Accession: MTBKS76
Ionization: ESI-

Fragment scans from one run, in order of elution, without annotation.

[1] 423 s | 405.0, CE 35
  190.9 <100>
  386.9 <12>
  192.0 <7>
  360.0 <4>
  173.0 <2>
  387.9 <2>

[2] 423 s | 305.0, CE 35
  132.9 <100>
  244.9 <28>
  115.0 <6>
  134.0 <3>

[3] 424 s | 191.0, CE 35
  110.9 <100>
  172.9 <27>
  112.0 <6>
  129.0 <2>

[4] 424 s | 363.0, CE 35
  190.9 <100>
  258.9 <9>
  345.0 <6>
  110.9 <4>
  192.0 <3>

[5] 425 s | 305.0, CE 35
  132.8 <100>
  244.9 <24>
  114.9 <7>
  134.0 <4>

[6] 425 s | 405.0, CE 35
  190.9 <100>
  386.8 <13>
  192.0 <6>
  360.0 <3>
  173.0 <3>
  386.1 <3>
  368.9 <2>
  361.0 <2>

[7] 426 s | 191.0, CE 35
  110.9 <100>
  172.9 <27>
  111.9 <5>
  128.9 <3>

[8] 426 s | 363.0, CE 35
  190.9 <100>
  258.8 <9>
  344.9 <6>
  192.0 <3>
  111.0 <3>

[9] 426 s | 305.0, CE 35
  132.9 <100>
  244.9 <24>
  114.9 <7>
  133.9 <4>
  206.9 <3>

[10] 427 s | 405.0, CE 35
  190.9 <100>
  386.9 <11>
  192.0 <7>
  359.9 <5>
  361.9 <4>
  386.2 <3>
  342.7 <2>
  361.0 <2>

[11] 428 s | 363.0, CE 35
  190.9 <100>
  258.9 <9>
  344.9 <6>
  191.9 <5>
  110.9 <4>

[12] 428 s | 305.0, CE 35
  132.9 <100>
  244.9 <24>
  115.0 <8>
  134.0 <4>
  220.9 <2>

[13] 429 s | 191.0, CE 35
  110.9 <100>
  172.9 <24>
  111.9 <5>
  129.0 <3>

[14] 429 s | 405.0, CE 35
  190.9 <100>
  386.9 <12>
  191.9 <5>
  359.8 <5>
  361.9 <5>
  366.9 <3>
  173.0 <3>
  387.9 <3>
  368.8 <3>
  360.8 <2>

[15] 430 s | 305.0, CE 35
  132.9 <100>
  244.9 <26>
  114.9 <8>
  134.0 <4>
  220.8 <2>
  286.9 <2>

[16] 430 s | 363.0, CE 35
  190.9 <100>
  258.8 <10>
  344.8 <6>
  191.9 <4>
  111.0 <3>

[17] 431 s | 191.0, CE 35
  110.9 <100>
  172.9 <29>
  111.9 <5>
  129.0 <2>

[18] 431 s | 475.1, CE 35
  341.0 <100>
  429.8 <68>
  429.1 <59>
  430.8 <55>
  456.9 <55>
  341.8 <53>
  431.9 <46>
  455.8 <44>
  339.8 <36>
  385.9 <29>
  252.8 <27>
  385.1 <23>
  438.9 <21>
  457.8 <19>
  376.8 <18>
  412.1 <16>
  358.9 <15>
  370.9 <14>
  390.7 <13>
  344.1 <13>
  370.1 <11>
  377.9 <11>
  384.0 <10>
  302.9 <9>
  439.8 <9>
  387.0 <9>
  441.9 <8>
  428.0 <8>

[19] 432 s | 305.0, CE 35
  132.9 <100>
  244.8 <28>
  115.0 <8>
  134.0 <4>
  207.1 <2>

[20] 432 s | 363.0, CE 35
  190.9 <100>
  258.8 <9>
  344.9 <6>
  192.0 <5>
  111.1 <3>

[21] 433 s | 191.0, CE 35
  110.9 <100>
  172.9 <29>
  111.9 <5>
  129.0 <3>
  174.0 <2>

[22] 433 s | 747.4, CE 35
  612.7 <100>
  611.6 <43>
  613.7 <30>
  657.8 <14>
  659.4 <11>
  404.8 <10>
  710.6 <10>
  524.8 <8>
  570.8 <8>
  404.0 <8>
  703.7 <7>
  656.7 <7>
  702.9 <7>
  527.0 <7>
  577.0 <6>
  701.3 <6>
  674.5 <6>
  571.7 <5>
  655.7 <5>
  725.6 <5>
  516.6 <5>
  727.8 <4>
  369.0 <4>
  614.8 <4>
  556.4 <4>
  649.9 <4>
  617.8 <4>
  708.2 <4>

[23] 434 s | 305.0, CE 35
  132.9 <100>
  244.9 <29>
  115.0 <8>
  134.0 <5>
  206.9 <3>
  220.9 <2>
  287.0 <2>

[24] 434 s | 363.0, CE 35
  191.0 <100>
  258.9 <12>
  344.8 <8>
  192.1 <5>
  110.9 <4>

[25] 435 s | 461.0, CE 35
  288.9 <100>
  326.9 <52>
  362.9 <5>
  414.9 <4>
  326.2 <4>
  415.7 <2>
  424.8 <2>
  327.9 <2>

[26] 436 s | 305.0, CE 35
  132.9 <100>
  244.9 <31>
  115.0 <7>
  134.0 <4>
  207.1 <3>
  246.0 <2>
  286.8 <2>

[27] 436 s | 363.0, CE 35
  191.0 <100>
  259.0 <10>
  344.9 <9>
  191.9 <6>
  111.0 <3>
  317.8 <2>
  327.0 <2>

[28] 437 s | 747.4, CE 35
  612.6 <100>
  611.7 <79>
  613.7 <29>
  572.8 <11>
  701.9 <11>
  565.7 <10>
  656.7 <10>
  710.7 <10>
  524.7 <8>
  661.3 <8>
  405.0 <8>
  725.9 <8>
  616.6 <7>
  703.5 <7>
  660.5 <7>
  727.7 <7>
  671.7 <6>
  709.6 <6>
  553.4 <6>
  702.8 <6>
  617.7 <5>
  523.7 <5>
  526.4 <4>
  591.0 <4>
  461.0 <4>
  320.9 <3>
  481.0 <3>
  404.0 <3>

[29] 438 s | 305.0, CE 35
  133.0 <100>
  244.9 <28>
  115.0 <7>
  134.0 <4>
  287.0 <2>
  246.0 <2>
  206.9 <2>

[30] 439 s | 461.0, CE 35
  289.0 <100>
  326.9 <59>
  424.9 <3>
  362.8 <3>
  327.8 <2>
  415.2 <2>

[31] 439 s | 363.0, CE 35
  190.9 <100>
  258.9 <12>
  344.7 <10>
  192.0 <6>
  326.9 <4>
  111.0 <2>

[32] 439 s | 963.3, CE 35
  710.0 <100>
  668.0 <80>
  827.6 <61>
  828.6 <52>
  728.1 <23>
  506.8 <19>
  829.5 <13>
  826.9 <11>
  710.9 <8>
  668.9 <8>
  884.1 <7>
  806.8 <6>
  776.9 <6>
  926.8 <6>
  926.0 <6>
  877.0 <5>
  524.5 <5>
  784.7 <5>
  771.0 <5>
  924.3 <5>
  925.1 <4>
  625.6 <4>
  596.7 <4>
  859.7 <4>
  599.4 <4>
  861.3 <4>
  756.9 <3>
  789.6 <3>

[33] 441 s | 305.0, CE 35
  132.9 <100>
  244.8 <27>
  114.9 <7>
  133.9 <4>
  207.1 <3>
  221.0 <3>

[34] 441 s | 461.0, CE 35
  288.9 <100>
  326.9 <59>
  415.9 <2>
  362.9 <2>
  424.8 <2>

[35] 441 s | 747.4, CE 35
  612.7 <100>
  611.6 <47>
  613.8 <20>
  526.6 <14>
  710.8 <11>
  656.6 <11>
  610.7 <9>
  525.8 <7>
  405.1 <6>
  614.7 <6>
  524.9 <5>
  701.6 <5>
  683.0 <4>
  703.4 <4>
  572.8 <4>
  591.1 <4>
  566.7 <4>
  664.7 <4>
  699.7 <4>
  565.8 <4>
  704.0 <4>
  570.8 <3>
  527.9 <3>
  616.7 <3>
  598.7 <3>
  728.5 <3>
  534.9 <3>
  702.5 <3>

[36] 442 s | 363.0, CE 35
  191.0 <100>
  259.0 <11>
  344.9 <8>
  192.0 <4>
  327.0 <3>
  133.0 <3>
  111.0 <3>
  317.9 <2>

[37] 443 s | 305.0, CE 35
  132.9 <100>
  244.9 <32>
  114.9 <6>
  134.0 <4>
  207.0 <3>
  221.0 <2>
  286.8 <2>

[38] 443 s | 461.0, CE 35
  288.9 <100>
  326.9 <59>
  362.9 <3>
  327.8 <2>

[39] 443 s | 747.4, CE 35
  612.7 <100>
  611.6 <61>
  613.7 <30>
  525.7 <18>
  610.7 <15>
  524.0 <13>
  614.7 <13>
  701.7 <12>
  727.6 <10>
  657.4 <8>
  525.0 <8>
  526.9 <8>
  368.9 <7>
  700.5 <7>
  710.6 <7>
  540.7 <6>
  667.5 <5>
  405.0 <5>
  478.5 <5>
  665.8 <5>
  560.7 <4>
  702.6 <4>
  572.7 <4>
  570.8 <4>
  704.0 <4>
  644.7 <4>
  342.1 <4>
  708.6 <4>

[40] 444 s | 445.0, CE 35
  310.9 <100>
  289.0 <18>
  311.9 <8>
  426.9 <4>
  399.8 <3>
  408.8 <3>
  401.8 <3>
  347.0 <2>
  191.0 <2>

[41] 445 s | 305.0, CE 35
  132.9 <100>
  244.8 <33>
  114.9 <7>
  134.0 <4>
  245.9 <3>
  207.0 <2>
  221.0 <2>

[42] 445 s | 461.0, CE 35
  288.9 <100>
  326.9 <62>
  414.8 <3>
  328.0 <2>

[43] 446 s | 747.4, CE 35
  612.6 <100>
  611.6 <61>
  613.7 <32>
  710.6 <16>
  610.9 <13>
  700.7 <10>
  703.7 <8>
  523.9 <8>
  525.8 <8>
  603.0 <8>
  615.1 <7>
  688.7 <6>
  728.4 <6>
  569.6 <6>
  305.0 <6>
  702.6 <6>
  727.0 <5>
  524.9 <5>
  479.7 <5>
  368.7 <5>
  657.7 <4>
  592.0 <4>
  642.7 <4>
  396.7 <4>
  600.3 <4>
  709.6 <4>
  656.3 <4>
  663.1 <4>

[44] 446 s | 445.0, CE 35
  310.9 <100>
  289.0 <20>
  312.0 <5>
  426.8 <3>
  399.9 <2>

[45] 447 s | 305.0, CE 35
  132.9 <100>
  244.9 <32>
  115.0 <7>
  134.0 <4>
  286.8 <2>

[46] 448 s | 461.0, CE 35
  288.9 <100>
  326.9 <60>
  414.8 <3>

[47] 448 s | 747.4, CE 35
  612.7 <100>
  611.6 <88>
  613.8 <36>
  614.6 <22>
  525.9 <12>
  610.8 <12>
  710.6 <11>
  364.8 <10>
  523.7 <9>
  423.4 <9>
  404.9 <9>
  657.9 <7>
  526.7 <7>
  655.8 <7>
  588.9 <6>
  524.6 <6>
  686.6 <6>
  591.2 <5>
  728.0 <5>
  692.7 <5>
  577.0 <5>
  595.7 <5>
  702.5 <4>
  602.8 <4>
  700.2 <4>
  567.3 <4>
  659.6 <4>
  687.9 <3>

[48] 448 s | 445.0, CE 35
  310.9 <100>
  288.9 <18>
  312.0 <9>
  399.8 <2>
  426.9 <2>
  398.8 <2>

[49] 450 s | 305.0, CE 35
  133.0 <100>
  244.9 <34>
  114.9 <7>
  133.9 <4>
  286.8 <3>
  206.9 <2>
  245.9 <2>

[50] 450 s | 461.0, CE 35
  288.9 <100>
  326.9 <57>
  327.9 <2>

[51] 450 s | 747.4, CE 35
  612.7 <100>
  611.5 <57>
  613.6 <18>
  699.7 <9>
  614.5 <9>
  688.8 <8>
  524.2 <7>
  566.6 <7>
  655.7 <6>
  658.0 <6>
  567.7 <6>
  404.8 <6>
  665.9 <6>
  659.1 <5>
  592.7 <5>
  710.6 <4>
  526.6 <4>
  686.8 <4>
  548.1 <4>
  687.6 <4>
  633.7 <4>
  541.0 <4>
  524.9 <4>
  726.5 <4>
  477.7 <4>
  701.0 <4>
  730.6 <4>
  708.6 <4>
